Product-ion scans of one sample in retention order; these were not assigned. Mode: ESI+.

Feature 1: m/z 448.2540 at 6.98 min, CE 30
53.9768 [15]
76.6926 [12]
88.1120 [100]
96.7719 [14]
113.0604 [13]
132.1803 [13]
166.5225 [14]
182.6588 [14]

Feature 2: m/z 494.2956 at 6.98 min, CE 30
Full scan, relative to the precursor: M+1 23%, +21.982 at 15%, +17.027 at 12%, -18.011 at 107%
57.8797 [74]
111.1082 [90]
120.5475 [78]
127.7038 [75]
144.9174 [79]
165.3108 [82]
284.3934 [81]
365.1732 [100]

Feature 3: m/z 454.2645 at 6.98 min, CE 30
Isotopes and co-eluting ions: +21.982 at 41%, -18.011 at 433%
59.5285 [85]
59.6816 [81]
100.4720 [100]
397.9420 [100]

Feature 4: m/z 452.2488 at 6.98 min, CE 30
58.9585 [81]
63.9433 [79]
67.0895 [79]
69.0453 [77]
89.0602 [99]
174.9246 [76]
237.8272 [89]
239.1487 [100]

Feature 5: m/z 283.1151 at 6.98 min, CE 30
61.8750 [99]
111.3664 [90]
128.7200 [88]
154.6860 [85]
193.5808 [100]

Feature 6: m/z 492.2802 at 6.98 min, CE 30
74.0962 [58]
88.1121 [66]
88.5871 [51]
102.1277 [100]
189.7264 [52]
211.5296 [49]

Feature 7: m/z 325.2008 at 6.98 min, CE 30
76.0693 [100]
90.3815 [98]
262.5375 [94]

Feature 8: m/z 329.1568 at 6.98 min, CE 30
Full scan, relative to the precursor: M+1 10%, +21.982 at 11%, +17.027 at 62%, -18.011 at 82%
52.9976 [80]
57.9118 [90]
58.0549 [86]
66.9235 [77]
69.0180 [77]
71.0732 [85]
74.9814 [84]
79.0484 [80]
113.9196 [80]
123.0395 [84]
143.0972 [88]
172.9323 [80]
195.1543 [92]
223.0746 [77]
286.0898 [91]
289.7212 [81]
323.7033 [79]
329.1581 [100]

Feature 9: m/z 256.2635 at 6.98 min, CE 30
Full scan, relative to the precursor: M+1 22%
75.5393 [16]
146.3409 [16]
256.2639 [100]

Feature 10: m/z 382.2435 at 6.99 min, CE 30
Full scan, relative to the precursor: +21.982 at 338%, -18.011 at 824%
57.7444 [96]
58.8059 [96]
107.1975 [90]
153.9855 [93]
160.9201 [88]
237.3837 [90]
364.5858 [100]

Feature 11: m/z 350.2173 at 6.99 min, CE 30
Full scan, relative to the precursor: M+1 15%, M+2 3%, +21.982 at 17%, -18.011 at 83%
73.7619 [91]
94.7669 [100]
172.3102 [95]

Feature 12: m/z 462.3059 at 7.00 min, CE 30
51.9716 [54]
88.1120 [100]
97.0647 [75]
99.0439 [62]
102.1280 [82]
134.8597 [45]
137.0959 [53]
228.7412 [55]

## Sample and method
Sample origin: Caenorhabditis elegans
Mass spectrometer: Thermo Orbitrap ID-X Tribrid
Study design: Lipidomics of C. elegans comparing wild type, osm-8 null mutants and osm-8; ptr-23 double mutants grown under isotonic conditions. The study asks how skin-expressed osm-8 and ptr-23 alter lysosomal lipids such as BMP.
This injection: method: positive mode lipidomics, C18; time: day 1 adult; genotype: osm-8(dr170) mutant; medium: NGM plates with OP50, 51 mM NaCl; material: whole worms (day 1 adults)
Data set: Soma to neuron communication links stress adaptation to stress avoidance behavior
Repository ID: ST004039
